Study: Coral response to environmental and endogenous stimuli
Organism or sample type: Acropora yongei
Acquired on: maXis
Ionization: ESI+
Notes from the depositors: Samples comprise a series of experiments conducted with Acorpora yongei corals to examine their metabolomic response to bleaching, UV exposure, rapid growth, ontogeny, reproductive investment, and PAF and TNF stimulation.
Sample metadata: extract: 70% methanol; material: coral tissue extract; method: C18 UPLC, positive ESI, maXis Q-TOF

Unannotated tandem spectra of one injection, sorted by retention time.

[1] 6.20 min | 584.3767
163.073 / 14
218.136 / 15
305.205 / 14
321.168 / 13
446.185 / 17
481.256 / 25
482.256 / 28
511.321 / 15
525.283 / 100
526.286 / 31

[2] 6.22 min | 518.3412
104.106 / 46
105.110 / 4
146.981 / 18
184.070 / 5
313.272 / 18
314.274 / 5
416.232 / 4
459.247 / 100
460.249 / 31
461.250 / 6

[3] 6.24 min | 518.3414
104.106 / 52
105.111 / 3
146.982 / 16
313.274 / 15
314.274 / 5
415.221 / 5
459.247 / 100
460.249 / 35
461.253 / 5
478.322 / 4

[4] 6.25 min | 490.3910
95.086 / 12
104.106 / 100
105.108 / 22
132.101 / 41
167.041 / 12
177.125 / 13
178.107 / 32
237.219 / 18
321.194 / 16
333.032 / 16

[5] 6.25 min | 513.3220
104.105 / 96
235.132 / 61
240.099 / 63
295.158 / 62
378.767 / 71
379.697 / 77
398.182 / 66
449.192 / 100
453.279 / 94
479.351 / 64

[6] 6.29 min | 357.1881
97.968 / 25
111.981 / 17
165.024 / 20
167.039 / 24
199.044 / 22
217.054 / 29
249.077 / 45
287.089 / 18
339.162 / 100
340.165 / 32

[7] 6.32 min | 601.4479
119.087 / 58
159.117 / 100
173.130 / 61
179.104 / 79
197.132 / 82
261.182 / 75
301.213 / 71
302.234 / 66
321.183 / 63
352.241 / 57

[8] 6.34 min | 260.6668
104.106 / 100
112.989 / 49
131.002 / 47
136.930 / 68
162.947 / 44
184.074 / 90
192.959 / 47
208.000 / 38
228.978 / 31
236.981 / 33

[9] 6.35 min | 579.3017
149.021 / 20
212.983 / 29
249.005 / 19
290.181 / 22
341.054 / 22
344.656 / 19
353.266 / 100
354.277 / 29
472.756 / 16
482.357 / 26

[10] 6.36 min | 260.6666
104.104 / 84
105.121 / 59
130.028 / 65
136.929 / 82
162.945 / 78
184.073 / 100
192.952 / 74
199.969 / 65
240.025 / 62
244.026 / 61

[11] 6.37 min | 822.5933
104.109 / 25
289.063 / 14
431.267 / 19
438.284 / 17
445.270 / 19
482.349 / 14
504.340 / 100
505.342 / 55
524.310 / 14
698.387 / 14

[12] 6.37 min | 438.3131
104.109 / 5
142.023 / 3
155.010 / 14
261.957 / 3
266.285 / 100
267.284 / 14
268.291 / 3
284.293 / 17
285.294 / 6
364.260 / 7

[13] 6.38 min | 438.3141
155.009 / 6
259.932 / 4
266.282 / 100
267.287 / 22
284.292 / 20
285.297 / 12
293.969 / 4
319.199 / 5
364.258 / 11
374.311 / 4

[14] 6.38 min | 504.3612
104.089 / 3
104.105 / 13
221.108 / 3
329.157 / 3
445.267 / 100
446.271 / 26
463.296 / 4

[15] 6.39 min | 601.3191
101.043 / 80
104.105 / 80
181.078 / 80
199.083 / 83
208.003 / 77
259.060 / 79
291.071 / 77
307.113 / 91
517.283 / 100
587.831 / 87

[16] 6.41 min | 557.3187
109.027 / 11
109.102 / 10
123.115 / 22
137.131 / 9
239.236 / 88
240.237 / 11
257.247 / 22
313.272 / 100
314.276 / 23
331.286 / 11

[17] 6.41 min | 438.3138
112.990 / 18
137.076 / 17
189.009 / 17
203.068 / 17
266.285 / 100
267.286 / 38
271.044 / 21
284.292 / 50
344.962 / 20
364.260 / 28

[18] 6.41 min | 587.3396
97.025 / 64
104.109 / 100
123.041 / 67
199.063 / 71
221.123 / 61
259.089 / 62
362.159 / 64
395.676 / 76
426.281 / 63
454.234 / 71

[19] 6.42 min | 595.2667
104.105 / 73
126.966 / 55
203.019 / 57
248.999 / 72
253.136 / 59
282.976 / 100
300.995 / 85
367.199 / 57
369.224 / 84
387.250 / 72

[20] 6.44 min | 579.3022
209.099 / 7
230.993 / 15
232.985 / 12
249.005 / 13
353.265 / 100
354.268 / 23
354.313 / 8
395.276 / 8
576.394 / 10
577.386 / 14

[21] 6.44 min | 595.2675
107.966 / 92
297.010 / 95
314.273 / 100
320.990 / 89
322.865 / 89
357.022 / 98
371.191 / 89
372.202 / 92
388.257 / 94
535.225 / 95

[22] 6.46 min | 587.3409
205.015 / 81
265.146 / 81
303.175 / 79
317.219 / 99
352.088 / 100
390.311 / 71
405.960 / 92
477.145 / 83
478.994 / 75
570.366 / 72

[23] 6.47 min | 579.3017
163.148 / 36
171.115 / 31
175.145 / 64
205.158 / 32
211.149 / 37
216.180 / 29
223.140 / 34
311.240 / 45
353.265 / 100
403.280 / 96

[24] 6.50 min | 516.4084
104.106 / 100
115.073 / 15
117.058 / 17
132.100 / 60
135.001 / 18
177.094 / 19
331.012 / 15
439.260 / 17
482.764 / 15
514.328 / 16

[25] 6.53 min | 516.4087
104.106 / 74
132.100 / 35
179.030 / 36
193.086 / 66
251.110 / 37
255.138 / 47
301.130 / 42
336.889 / 37
457.267 / 100
458.274 / 38

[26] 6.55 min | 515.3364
104.105 / 77
132.098 / 22
165.125 / 24
231.136 / 24
307.155 / 26
331.207 / 22
334.879 / 25
373.272 / 22
457.266 / 100
458.262 / 31

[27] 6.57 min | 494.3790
104.105 / 100
124.999 / 35
177.120 / 26
181.024 / 34
184.074 / 66
239.237 / 33
313.273 / 28
389.309 / 22
433.295 / 28
491.347 / 26

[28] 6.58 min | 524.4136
137.063 / 19
139.071 / 19
153.130 / 20
195.008 / 22
236.104 / 23
236.150 / 100
237.152 / 36
288.181 / 21
399.244 / 21
506.384 / 42

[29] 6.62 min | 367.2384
117.069 / 53
119.081 / 100
131.084 / 76
143.004 / 62
147.087 / 54
153.132 / 67
157.101 / 72
161.102 / 63
270.167 / 54
298.184 / 54

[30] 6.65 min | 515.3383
107.966 / 67
145.063 / 72
182.123 / 67
197.078 / 75
218.126 / 65
267.149 / 88
398.197 / 100
455.273 / 72
467.143 / 77
513.310 / 83

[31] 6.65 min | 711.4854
362.974 / 6
365.138 / 7
365.209 / 11
367.223 / 100
368.226 / 26
369.224 / 9
371.223 / 9
386.263 / 5
389.211 / 14
390.212 / 13

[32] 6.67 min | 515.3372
151.151 / 66
179.077 / 60
183.065 / 74
185.093 / 73
357.166 / 63
365.189 / 100
374.222 / 72
377.211 / 72
389.202 / 64
459.282 / 77

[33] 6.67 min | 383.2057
155.012 / 26
173.130 / 20
243.071 / 25
244.075 / 20
248.086 / 22
303.275 / 20
304.100 / 20
324.318 / 69
365.175 / 100
368.179 / 23

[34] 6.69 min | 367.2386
131.086 / 100
145.100 / 81
155.087 / 75
163.119 / 57
172.115 / 62
203.170 / 58
207.115 / 57
312.142 / 57
315.163 / 76
337.222 / 58

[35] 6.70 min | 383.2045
129.072 / 16
135.052 / 15
149.030 / 17
173.104 / 21
175.108 / 17
202.037 / 17
211.063 / 16
235.108 / 16
295.191 / 18
324.324 / 100

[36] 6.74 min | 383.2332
163.111 / 16
213.123 / 28
221.052 / 16
222.101 / 19
251.101 / 16
279.088 / 17
324.222 / 20
324.247 / 17
324.328 / 100
343.242 / 16

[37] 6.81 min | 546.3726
104.105 / 38
120.964 / 16
146.981 / 20
147.086 / 13
252.140 / 12
341.306 / 25
461.264 / 15
487.277 / 100
488.279 / 26
490.839 / 13

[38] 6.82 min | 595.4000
104.107 / 71
177.112 / 77
187.137 / 73
190.095 / 83
272.320 / 76
308.888 / 77
502.187 / 100
507.320 / 78
534.162 / 74
579.269 / 76

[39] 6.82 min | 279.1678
107.083 / 15
119.017 / 15
125.988 / 15
131.001 / 20
137.132 / 14
149.024 / 100
172.058 / 22
192.959 / 14
200.090 / 15
233.071 / 14

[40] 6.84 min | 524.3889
98.986 / 8
104.106 / 39
124.998 / 8
155.009 / 17
184.073 / 100
185.078 / 6
258.113 / 10
341.304 / 44
354.304 / 5
506.366 / 6

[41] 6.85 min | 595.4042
172.131 / 97
180.115 / 77
208.989 / 84
221.165 / 83
238.111 / 83
242.135 / 90
328.270 / 83
365.154 / 96
427.864 / 80
461.863 / 100

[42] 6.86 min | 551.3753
139.078 / 68
184.076 / 100
272.991 / 57
324.262 / 59
365.827 / 57
420.180 / 57
450.302 / 69
461.261 / 64
470.296 / 64
471.303 / 56

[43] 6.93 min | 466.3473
155.011 / 5
294.316 / 100
295.319 / 20
312.327 / 24
313.330 / 5
392.292 / 10

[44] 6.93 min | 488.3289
135.117 / 6
176.992 / 54
333.072 / 6
347.288 / 9
365.299 / 9
366.304 / 8
427.263 / 15
445.268 / 100
446.274 / 22
471.304 / 8

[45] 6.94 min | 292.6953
104.106 / 100
112.989 / 34
131.001 / 40
136.929 / 70
154.939 / 70
162.948 / 53
184.073 / 50
210.968 / 42
254.994 / 43
258.041 / 36

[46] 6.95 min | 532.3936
104.106 / 32
146.980 / 7
473.299 / 100
474.300 / 24
475.303 / 9

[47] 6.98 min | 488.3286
97.025 / 7
135.045 / 8
145.998 / 13
176.993 / 47
195.006 / 15
366.304 / 13
427.260 / 10
445.267 / 100
446.271 / 42
447.260 / 14

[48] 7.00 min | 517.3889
149.094 / 100
213.147 / 88
223.200 / 77
234.044 / 73
269.040 / 88
305.021 / 88
347.254 / 81
418.824 / 84
458.264 / 76
460.269 / 77

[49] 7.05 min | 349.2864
105.068 / 6
109.065 / 9
121.102 / 9
123.079 / 22
149.101 / 6
179.142 / 100
180.145 / 33
192.147 / 6
193.158 / 10
294.220 / 6

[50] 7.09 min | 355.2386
101.948 / 83
143.085 / 74
152.019 / 67
167.088 / 62
176.142 / 67
179.151 / 73
193.164 / 63
215.166 / 100
263.228 / 66
329.237 / 67

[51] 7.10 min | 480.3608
98.097 / 14
104.110 / 31
125.130 / 16
150.099 / 14
173.027 / 14
235.132 / 14
308.332 / 100
309.335 / 38
379.171 / 14
406.297 / 17

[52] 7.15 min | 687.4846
133.087 / 8
133.988 / 7
163.076 / 8
246.119 / 7
259.166 / 7
269.196 / 7
297.155 / 7
355.222 / 100
356.227 / 21
357.243 / 13

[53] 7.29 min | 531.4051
197.086 / 76
209.107 / 74
231.006 / 72
351.181 / 100
417.204 / 80
425.817 / 77
457.314 / 76
473.292 / 73
529.315 / 87
529.340 / 85

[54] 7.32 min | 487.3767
167.106 / 16
171.002 / 11
176.996 / 11
367.196 / 100
368.201 / 13
388.889 / 11
402.255 / 10
425.307 / 11
449.791 / 11
460.815 / 15

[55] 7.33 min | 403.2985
121.099 / 67
131.085 / 93
133.100 / 67
145.102 / 100
157.101 / 62
159.113 / 85
171.116 / 76
175.146 / 67
201.166 / 63
293.227 / 65

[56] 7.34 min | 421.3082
131.000 / 42
194.105 / 16
198.146 / 16
228.133 / 17
312.251 / 16
321.126 / 17
367.190 / 16
385.267 / 23
403.280 / 100
404.302 / 27

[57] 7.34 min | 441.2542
121.061 / 72
143.109 / 82
153.088 / 73
167.992 / 76
181.081 / 100
245.152 / 90
262.131 / 71
306.943 / 99
395.229 / 77
405.254 / 73

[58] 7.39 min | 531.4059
198.945 / 85
236.146 / 82
286.891 / 82
305.170 / 80
328.338 / 92
348.230 / 95
353.228 / 87
405.338 / 100
473.335 / 84
475.303 / 82

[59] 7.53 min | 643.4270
123.083 / 18
186.216 / 16
241.050 / 17
270.975 / 14
326.207 / 15
341.178 / 100
342.181 / 34
343.178 / 20
355.225 / 28
505.135 / 16

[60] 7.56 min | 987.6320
353.179 / 8
355.224 / 100
356.227 / 21
356.902 / 5
357.164 / 5
357.240 / 86
358.240 / 36
359.251 / 7
653.348 / 7
654.332 / 6
